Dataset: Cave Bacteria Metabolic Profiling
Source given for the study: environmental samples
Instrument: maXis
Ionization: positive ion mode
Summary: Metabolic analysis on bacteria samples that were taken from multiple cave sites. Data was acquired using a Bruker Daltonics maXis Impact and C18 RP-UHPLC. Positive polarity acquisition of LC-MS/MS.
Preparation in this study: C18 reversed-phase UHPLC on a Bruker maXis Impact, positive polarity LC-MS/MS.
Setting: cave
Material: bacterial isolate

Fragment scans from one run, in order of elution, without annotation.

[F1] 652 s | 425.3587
#|mz|intensity
1|101.083|144
2|142.998|137
3|158.986|147
4|170.992|144
5|173.012|170
6|174.988|224
7|177.003|149
8|181.049|197
9|184.985|167
10|185.010|163
11|209.081|141
12|255.085|153
13|337.151|161
14|339.179|137
15|341.191|161
16|342.197|126
17|357.200|141
18|425.357|999

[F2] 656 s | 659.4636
#|mz|intensity
1|158.070|67
2|167.138|67
3|194.120|64
4|207.214|66
5|282.758|92
6|291.224|80
7|310.960|68
8|313.010|65
9|330.234|63
10|341.321|69
11|351.241|100
12|419.254|111
13|420.262|82
14|437.172|71
15|439.194|72
16|492.328|87
17|527.403|67
18|659.466|999

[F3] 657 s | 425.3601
#|mz|intensity
1|116.971|225
2|130.999|168
3|170.994|356
4|173.010|290
5|174.991|205
6|176.986|179
7|183.045|180
8|184.989|305
9|185.012|222
10|186.998|257
11|189.008|654
12|191.005|195
13|195.042|166
14|195.069|171
15|199.001|209
16|201.040|135
17|203.021|237
18|425.359|999

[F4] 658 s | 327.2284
#|mz|intensity
1|118.964|79
2|126.968|84
3|192.873|103
4|212.877|72
5|215.888|236
6|217.885|172
7|220.869|164
8|222.864|87
9|228.895|79
10|230.865|87
11|231.867|85
12|233.901|163
13|235.890|96
14|238.877|102
15|243.894|80
16|251.907|97
17|325.216|101
18|327.227|999

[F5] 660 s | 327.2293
#|mz|intensity
1|115.963|214
2|140.857|99
3|157.990|97
4|174.991|165
5|192.873|227
6|210.882|172
7|212.882|134
8|215.890|182
9|217.888|108
10|220.869|166
11|228.892|126
12|230.869|228
13|233.900|397
14|235.896|123
15|243.885|196
16|247.024|112
17|325.215|202
18|327.229|999

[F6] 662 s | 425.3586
#|mz|intensity
1|116.970|311
2|130.996|198
3|141.002|203
4|145.015|209
5|158.994|290
6|167.038|317
7|170.966|218
8|174.990|326
9|176.980|239
10|184.985|229
11|185.012|257
12|187.003|322
13|189.008|337
14|191.021|214
15|193.056|247
16|198.996|209
17|199.025|504
18|425.361|999

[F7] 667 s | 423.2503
#|mz|intensity
1|131.001|386
2|146.991|377
3|156.980|460
4|158.993|576
5|170.995|609
6|171.032|373
7|173.007|584
8|174.991|920
9|176.982|589
10|184.985|423
11|185.010|564
12|187.026|605
13|189.006|999
14|198.011|394
15|199.027|460
16|235.098|369
17|341.194|688
18|421.186|415

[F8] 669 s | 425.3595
#|mz|intensity
1|116.988|225
2|118.976|233
3|143.002|260
4|158.995|268
5|167.040|335
6|170.994|532
7|172.988|318
8|174.990|538
9|176.986|253
10|184.987|214
11|185.013|419
12|189.007|413
13|199.020|199
14|200.999|275
15|225.051|210
16|342.204|229
17|359.209|236
18|425.360|999

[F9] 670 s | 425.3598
#|mz|intensity
1|116.975|201
2|145.017|191
3|169.055|201
4|172.988|208
5|174.990|513
6|176.985|291
7|179.034|179
8|184.987|170
9|185.015|179
10|189.009|264
11|197.068|172
12|199.002|163
13|199.030|208
14|233.083|172
15|341.204|179
16|359.206|189
17|377.228|163
18|425.357|999

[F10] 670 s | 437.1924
#|mz|intensity
1|98.976|117
2|140.073|112
3|169.019|151
4|173.008|144
5|178.998|132
6|183.154|127
7|187.032|129
8|189.008|119
9|209.079|109
10|213.038|171
11|237.118|109
12|244.953|110
13|267.113|293
14|321.251|110
15|322.253|127
16|390.180|130
17|435.333|142
18|437.193|999

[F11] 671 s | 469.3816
#|mz|intensity
1|129.981|121
2|158.963|117
3|181.059|126
4|188.039|112
5|197.053|107
6|199.026|197
7|203.014|149
8|204.005|118
9|205.016|115
10|227.071|109
11|241.054|110
12|244.083|107
13|285.109|153
14|325.160|107
15|335.146|104
16|466.521|112
17|467.358|126
18|469.384|999

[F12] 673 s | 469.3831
#|mz|intensity
1|170.998|86
2|176.984|77
3|180.982|63
4|191.002|59
5|207.020|63
6|213.039|86
7|239.140|63
8|251.127|68
9|315.188|63
10|325.218|63
11|339.181|118
12|341.179|80
13|378.223|61
14|407.162|63
15|421.277|58
16|423.221|60
17|467.261|58
18|469.387|999

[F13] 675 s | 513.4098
#|mz|intensity
1|113.133|70
2|157.007|76
3|157.099|80
4|181.046|85
5|192.012|73
6|205.122|75
7|256.259|99
8|256.271|73
9|269.073|75
10|275.274|71
11|283.263|146
12|285.032|71
13|299.198|70
14|346.999|82
15|399.446|83
16|425.141|77
17|445.469|86
18|513.409|999

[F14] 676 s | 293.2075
#|mz|intensity
1|69.070|64
2|115.964|999
3|115.990|99
4|116.973|87
5|117.076|91
6|117.960|631
7|119.955|313
8|125.960|66
9|126.963|116
10|133.977|186
11|135.933|87
12|185.050|76
13|211.945|177
14|229.124|66
15|229.957|238
16|250.192|82
17|275.205|70
18|291.267|66

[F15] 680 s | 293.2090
#|mz|intensity
1|94.946|84
2|95.087|146
3|98.970|85
4|115.964|999
5|116.961|120
6|117.959|739
7|119.954|205
8|125.959|85
9|133.973|123
10|165.091|91
11|182.107|82
12|191.140|84
13|211.945|177
14|229.956|392
15|230.128|94
16|252.148|78
17|291.223|92
18|293.211|102

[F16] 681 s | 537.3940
#|mz|intensity
1|91.000|47
2|190.907|48
3|192.950|49
4|211.000|49
5|233.068|46
6|233.135|45
7|301.213|57
8|304.242|46
9|327.227|65
10|331.217|46
11|373.196|77
12|415.807|68
13|426.794|52
14|427.145|63
15|493.236|45
16|509.450|49
17|535.323|251
18|537.392|999

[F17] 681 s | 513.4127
#|mz|intensity
1|99.047|82
2|179.139|103
3|196.880|81
4|234.140|113
5|254.252|101
6|256.267|93
7|257.266|197
8|283.260|235
9|285.143|91
10|308.804|85
11|324.823|87
12|329.118|93
13|334.786|87
14|346.100|84
15|349.121|82
16|366.213|82
17|369.239|84
18|513.411|999

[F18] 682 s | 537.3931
#|mz|intensity
1|93.067|51
2|111.042|38
3|120.980|39
4|155.033|37
5|177.051|38
6|182.998|38
7|269.089|52
8|271.004|38
9|315.188|41
10|345.165|47
11|353.046|43
12|363.793|46
13|381.791|40
14|395.108|53
15|408.081|50
16|422.407|37
17|535.326|180
18|537.394|999

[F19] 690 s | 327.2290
#|mz|intensity
1|98.964|73
2|115.965|185
3|116.972|155
4|194.869|72
5|202.866|82
6|210.887|121
7|215.890|114
8|220.867|182
9|228.898|157
10|232.866|85
11|233.904|228
12|235.898|77
13|242.872|80
14|243.884|103
15|261.893|171
16|263.040|72
17|325.213|197
18|327.229|999

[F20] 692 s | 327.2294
#|mz|intensity
1|114.097|98
2|115.965|214
3|117.961|237
4|119.957|117
5|174.995|97
6|192.869|99
7|210.889|169
8|215.889|253
9|220.869|106
10|222.872|143
11|230.873|112
12|232.872|141
13|233.899|263
14|238.877|122
15|243.887|226
16|262.891|103
17|325.213|178
18|327.230|999

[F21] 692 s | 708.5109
#|mz|intensity
1|147.082|103
2|291.240|115
3|327.221|89
4|439.202|211
5|440.212|102
6|473.143|102
7|495.266|861
8|496.271|327
9|497.268|153
10|551.327|658
11|552.330|380
12|553.334|197
13|607.389|999
14|608.393|624
15|609.398|133
16|663.453|990
17|664.457|415
18|665.458|106

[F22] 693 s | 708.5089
#|mz|intensity
1|383.140|53
2|439.202|152
3|440.207|56
4|495.265|826
5|496.271|216
6|497.270|102
7|551.326|733
8|552.324|246
9|553.342|58
10|607.388|999
11|608.391|520
12|609.400|110
13|663.449|739
14|664.460|273
15|665.462|127
16|706.487|54
17|706.529|50
18|708.515|73

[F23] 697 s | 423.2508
#|mz|intensity
1|155.036|395
2|169.053|330
3|170.994|440
4|172.990|326
5|173.011|470
6|174.990|999
7|184.985|429
8|185.009|415
9|185.993|306
10|187.009|330
11|189.006|498
12|199.026|488
13|243.075|295
14|283.114|326
15|321.135|326
16|339.194|295
17|343.194|316
18|421.231|405

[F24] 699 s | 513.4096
#|mz|intensity
1|107.994|118
2|132.042|104
3|135.010|113
4|181.947|106
5|190.998|118
6|191.058|111
7|206.109|130
8|218.069|113
9|240.966|104
10|256.263|269
11|257.270|141
12|281.126|107
13|283.257|116
14|284.262|123
15|383.083|106
16|431.398|106
17|475.069|109
18|513.411|999

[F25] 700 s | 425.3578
#|mz|intensity
1|116.969|179
2|147.017|145
3|153.023|164
4|154.999|208
5|170.995|192
6|174.988|261
7|177.002|195
8|179.002|164
9|181.050|156
10|185.008|178
11|189.010|184
12|191.002|153
13|197.066|153
14|199.023|189
15|201.020|137
16|213.042|203
17|343.208|132
18|425.360|999

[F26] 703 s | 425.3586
#|mz|intensity
1|116.985|190
2|153.021|227
3|170.996|282
4|173.013|194
5|174.994|218
6|177.000|199
7|181.047|260
8|183.044|251
9|185.015|344
10|185.102|183
11|187.010|196
12|189.005|267
13|199.001|232
14|199.036|273
15|239.056|214
16|241.076|271
17|341.204|229
18|425.360|999

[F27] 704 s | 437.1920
#|mz|intensity
1|125.087|132
2|130.155|132
3|140.004|171
4|143.091|162
5|161.000|128
6|163.982|142
7|174.009|130
8|187.001|156
9|187.023|144
10|194.034|136
11|205.151|134
12|267.112|173
13|313.133|130
14|327.235|199
15|349.191|136
16|381.179|142
17|435.251|219
18|437.190|999

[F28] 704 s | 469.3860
#|mz|intensity
1|128.988|106
2|131.002|145
3|136.081|120
4|153.003|92
5|169.017|96
6|169.040|90
7|181.058|173
8|187.007|153
9|189.008|186
10|190.010|97
11|190.996|97
12|219.065|96
13|284.137|99
14|337.167|97
15|384.204|97
16|423.249|97
17|467.270|102
18|469.385|999

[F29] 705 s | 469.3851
#|mz|intensity
1|90.973|78
2|116.102|63
3|140.068|66
4|156.027|61
5|171.049|64
6|173.020|66
7|185.012|99
8|213.020|62
9|214.040|66
10|253.084|69
11|298.119|74
12|339.181|93
13|343.224|68
14|360.208|64
15|397.224|86
16|466.533|94
17|467.529|63
18|469.386|999

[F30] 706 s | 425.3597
#|mz|intensity
1|115.939|84
2|115.978|101
3|116.979|136
4|158.992|89
5|169.008|114
6|170.996|229
7|174.992|113
8|179.070|84
9|185.016|88
10|187.010|118
11|189.011|122
12|199.026|116
13|229.061|103
14|258.111|91
15|341.216|109
16|343.199|118
17|355.190|98
18|425.358|999

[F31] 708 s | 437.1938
#|mz|intensity
1|156.980|142
2|168.044|95
3|171.994|92
4|172.990|94
5|173.019|103
6|177.131|95
7|188.037|92
8|221.984|102
9|238.050|129
10|267.112|98
11|285.106|129
12|303.123|95
13|304.124|96
14|313.168|195
15|337.133|104
16|371.152|87
17|435.240|102
18|437.193|999

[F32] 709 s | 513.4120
#|mz|intensity
1|240.072|69
2|248.087|79
3|256.263|176
4|266.182|69
5|274.271|65
6|283.261|112
7|284.259|101
8|298.888|69
9|315.177|83
10|327.241|69
11|341.126|77
12|343.222|98
13|345.173|69
14|354.976|72
15|383.227|79
16|471.351|69
17|510.462|74
18|513.413|999

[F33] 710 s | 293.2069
#|mz|intensity
1|81.976|102
2|93.050|101
3|115.965|999
4|117.960|770
5|118.963|195
6|119.952|268
7|120.052|101
8|125.960|121
9|133.972|119
10|141.077|98
11|164.035|96
12|189.099|94
13|224.128|96
14|229.955|169
15|235.948|112
16|254.287|194
17|279.053|129
18|291.285|102

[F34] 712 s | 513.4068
#|mz|intensity
1|98.060|75
2|140.073|97
3|186.017|68
4|218.077|72
5|252.196|90
6|256.263|132
7|257.269|76
8|276.939|92
9|283.261|134
10|329.162|78
11|343.145|75
12|343.223|119
13|345.173|72
14|374.225|70
15|439.819|73
16|455.319|86
17|491.006|73
18|513.408|999

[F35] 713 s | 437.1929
#|mz|intensity
1|125.983|98
2|142.945|111
3|158.994|146
4|170.997|96
5|173.006|96
6|188.998|98
7|189.010|108
8|217.110|101
9|237.115|116
10|243.056|103
11|246.106|138
12|304.124|113
13|347.223|119
14|391.296|116
15|393.202|142
16|396.179|108
17|435.330|124
18|437.194|999

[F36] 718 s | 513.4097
#|mz|intensity
1|88.077|91
2|140.070|114
3|146.914|99
4|194.056|83
5|196.125|83
6|200.880|86
7|256.263|140
8|275.287|97
9|283.270|167
10|316.194|92
11|325.207|117
12|328.236|184
13|351.248|83
14|411.147|92
15|444.546|83
16|453.222|102
17|511.482|94
18|513.411|999

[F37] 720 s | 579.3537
#|mz|intensity
1|107.965|139
2|125.130|122
3|163.001|137
4|168.975|163
5|213.043|161
6|223.153|126
7|249.099|133
8|277.144|144
9|301.143|229
10|327.289|141
11|344.206|126
12|370.034|144
13|391.285|133
14|435.171|135
15|535.201|131
16|576.071|128
17|577.389|183
18|579.348|999

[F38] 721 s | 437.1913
#|mz|intensity
1|102.127|120
2|146.985|120
3|170.075|114
4|170.996|103
5|184.119|106
6|197.058|100
7|227.071|134
8|232.092|109
9|233.183|101
10|253.979|101
11|255.047|114
12|257.086|105
13|301.212|178
14|303.119|105
15|368.190|115
16|400.118|130
17|435.328|130
18|437.190|999

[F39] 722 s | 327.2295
#|mz|intensity
1|115.968|64
2|126.968|64
3|157.997|62
4|179.091|64
5|210.885|62
6|215.891|130
7|217.884|83
8|230.867|110
9|233.896|168
10|235.896|92
11|238.880|110
12|239.893|62
13|240.879|108
14|243.883|108
15|245.026|62
16|251.911|64
17|325.215|166
18|327.230|999

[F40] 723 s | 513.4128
#|mz|intensity
1|95.091|69
2|98.106|85
3|118.975|77
4|159.011|68
5|170.994|85
6|173.130|69
7|179.030|77
8|184.974|81
9|185.018|83
10|204.937|75
11|256.265|95
12|257.266|143
13|283.264|123
14|295.978|75
15|343.216|113
16|345.177|72
17|511.282|66
18|513.413|999

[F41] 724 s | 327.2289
#|mz|intensity
1|115.964|258
2|126.970|85
3|192.874|141
4|194.868|101
5|210.882|109
6|215.890|134
7|217.884|117
8|220.868|92
9|221.866|98
10|228.893|114
11|230.884|95
12|233.900|189
13|239.882|79
14|243.878|78
15|245.881|80
16|263.890|116
17|325.215|131
18|327.230|999

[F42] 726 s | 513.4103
#|mz|intensity
1|110.099|69
2|140.073|65
3|218.079|77
4|229.983|86
5|256.263|192
6|274.271|76
7|283.274|125
8|309.825|87
9|311.297|84
10|315.170|71
11|327.224|95
12|343.218|115
13|373.234|68
14|398.263|71
15|427.262|86
16|447.140|69
17|473.441|77
18|513.412|999

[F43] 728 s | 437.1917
#|mz|intensity
1|111.006|146
2|126.968|230
3|140.066|140
4|142.993|153
5|149.019|125
6|154.996|134
7|173.007|136
8|183.006|136
9|183.144|129
10|199.026|155
11|212.078|149
12|247.095|125
13|251.139|144
14|257.112|149
15|267.104|164
16|325.217|166
17|390.121|146
18|437.192|999

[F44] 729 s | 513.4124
#|mz|intensity
1|169.068|105
2|174.017|103
3|177.165|103
4|233.071|113
5|256.262|282
6|257.264|112
7|265.197|106
8|283.259|281
9|284.265|120
10|285.190|115
11|287.096|108
12|314.144|122
13|327.163|115
14|345.210|136
15|397.803|105
16|409.057|105
17|446.136|117
18|513.412|999

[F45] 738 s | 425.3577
#|mz|intensity
1|98.970|110
2|101.075|103
3|116.982|137
4|131.005|105
5|173.011|162
6|174.989|123
7|185.016|134
8|187.009|108
9|189.006|134
10|191.002|114
11|193.052|105
12|207.020|102
13|217.031|134
14|223.079|98
15|232.137|112
16|337.173|104
17|359.199|105
18|425.356|999

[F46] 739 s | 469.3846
#|mz|intensity
1|90.981|107
2|141.876|108
3|147.014|99
4|152.031|107
5|157.019|105
6|174.989|207
7|175.152|133
8|184.987|122
9|203.027|168
10|207.065|100
11|209.073|152
12|301.215|144
13|315.233|100
14|358.050|108
15|383.188|99
16|467.268|119
17|467.530|132
18|469.385|999

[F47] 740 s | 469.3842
#|mz|intensity
1|96.080|83
2|100.082|73
3|161.191|71
4|172.983|70
5|174.992|94
6|178.052|88
7|199.024|71
8|206.126|61
9|215.140|64
10|215.164|64
11|243.066|67
12|283.126|68
13|334.161|73
14|341.934|61
15|408.222|73
16|429.266|69
17|466.535|78
18|469.382|999

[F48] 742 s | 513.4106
#|mz|intensity
1|88.075|76
2|102.095|99
3|133.081|79
4|145.013|73
5|181.999|100
6|183.154|108
7|196.041|69
8|256.259|159
9|257.264|76
10|273.792|76
11|274.272|144
12|283.266|129
13|293.068|78
14|343.220|105
15|347.173|71
16|369.178|83
17|499.103|72
18|513.412|999

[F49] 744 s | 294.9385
#|mz|intensity
1|90.875|106
2|115.964|999
3|116.976|92
4|117.958|539
5|118.966|163
6|119.957|331
7|125.960|104
8|128.954|94
9|130.959|127
10|133.976|178
11|152.065|97
12|157.975|94
13|158.964|94
14|162.056|104
15|173.177|108
16|197.133|100
17|210.100|100
18|211.948|156

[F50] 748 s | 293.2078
#|mz|intensity
1|74.939|133
2|115.964|999
3|117.960|688
4|118.966|103
5|119.956|243
6|125.967|107
7|126.970|169
8|134.025|110
9|153.086|105
10|165.086|101
11|208.857|101
12|211.950|229
13|211.997|110
14|229.955|220
15|229.989|119
16|243.087|114
17|247.971|110
18|291.220|115

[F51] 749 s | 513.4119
#|mz|intensity
1|95.083|83
2|111.113|82
3|171.054|78
4|172.038|82
5|195.054|95
6|213.069|77
7|256.264|122
8|257.273|106
9|273.062|85
10|273.868|88
11|283.260|105
12|311.298|91
13|341.232|80
14|342.993|82
15|343.222|118
16|346.246|105
17|371.820|75
18|513.412|999

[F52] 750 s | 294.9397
#|mz|intensity
1|97.069|120
2|108.085|94
3|115.966|999
4|116.974|100
5|117.961|598
6|118.966|125
7|119.954|116
8|128.070|86
9|128.963|89
10|129.958|102
11|133.978|134
12|211.945|134
13|213.948|250
14|227.077|88
15|236.225|103
16|247.967|91
17|253.264|85
18|254.280|156

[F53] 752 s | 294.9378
#|mz|intensity
1|93.069|85
2|115.964|999
3|117.961|544
4|119.955|351
5|121.109|81
6|133.975|123
7|135.970|99
8|137.968|101
9|158.970|83
10|159.081|89
11|165.984|81
12|169.951|85
13|180.071|104
14|198.993|92
15|211.947|179
16|217.192|103
17|229.957|93
18|249.209|91

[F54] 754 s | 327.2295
#|mz|intensity
1|115.964|119
2|116.973|135
3|126.968|126
4|192.875|86
5|200.883|82
6|215.893|97
7|220.874|98
8|230.869|81
9|233.900|202
10|235.896|114
11|238.876|87
12|245.881|80
13|256.890|81
14|262.897|90
15|271.233|96
16|284.905|78
17|325.212|133
18|327.229|999

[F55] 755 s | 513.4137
#|mz|intensity
1|90.981|91
2|176.074|79
3|176.969|67
4|228.226|69
5|256.263|275
6|283.262|239
7|284.262|86
8|286.292|76
9|295.988|76
10|296.892|80
11|299.194|68
12|328.227|72
13|343.222|129
14|371.228|74
15|444.157|76
16|447.156|79
17|494.399|76
18|513.412|999

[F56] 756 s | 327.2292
#|mz|intensity
1|115.963|65
2|116.968|77
3|182.195|59
4|192.873|77
5|215.890|149
6|220.869|125
7|230.869|109
8|233.901|173
9|235.895|136
10|241.148|58
11|243.888|106
12|245.041|57
13|246.886|58
14|261.895|70
15|263.897|133
16|325.184|65
17|325.216|206
18|327.229|999

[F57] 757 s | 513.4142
#|mz|intensity
1|90.978|82
2|95.087|84
3|233.031|75
4|237.140|75
5|255.084|71
6|256.122|71
7|256.264|192
8|274.276|74
9|283.263|244
10|287.128|69
11|295.062|76
12|311.307|155
13|329.230|69
14|343.221|107
15|343.231|136
16|344.081|67
17|510.415|74
18|513.409|999

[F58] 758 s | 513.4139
#|mz|intensity
1|90.977|76
2|107.965|67
3|133.104|68
4|137.136|84
5|139.004|72
6|183.090|69
7|229.188|70
8|256.265|188
9|257.071|70
10|273.802|82
11|283.261|148
12|311.291|83
13|315.191|73
14|316.183|70
15|328.228|72
16|341.137|76
17|343.218|143
18|513.412|999

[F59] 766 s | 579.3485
#|mz|intensity
1|90.985|122
2|95.086|104
3|158.956|102
4|192.115|102
5|211.144|127
6|256.005|100
7|299.185|105
8|301.170|99
9|307.078|122
10|307.123|95
11|328.232|168
12|329.240|100
13|353.133|110
14|373.226|156
15|451.130|100
16|576.420|155
17|577.408|129
18|579.350|999

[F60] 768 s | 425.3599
#|mz|intensity
1|98.958|138
2|131.032|114
3|142.998|112
4|145.025|122
5|158.991|149
6|173.006|208
7|174.990|181
8|179.009|138
9|184.986|133
10|189.005|160
11|193.000|122
12|203.015|126
13|205.054|117
14|211.075|112
15|248.071|123
16|293.150|126
17|397.233|122
18|425.361|999
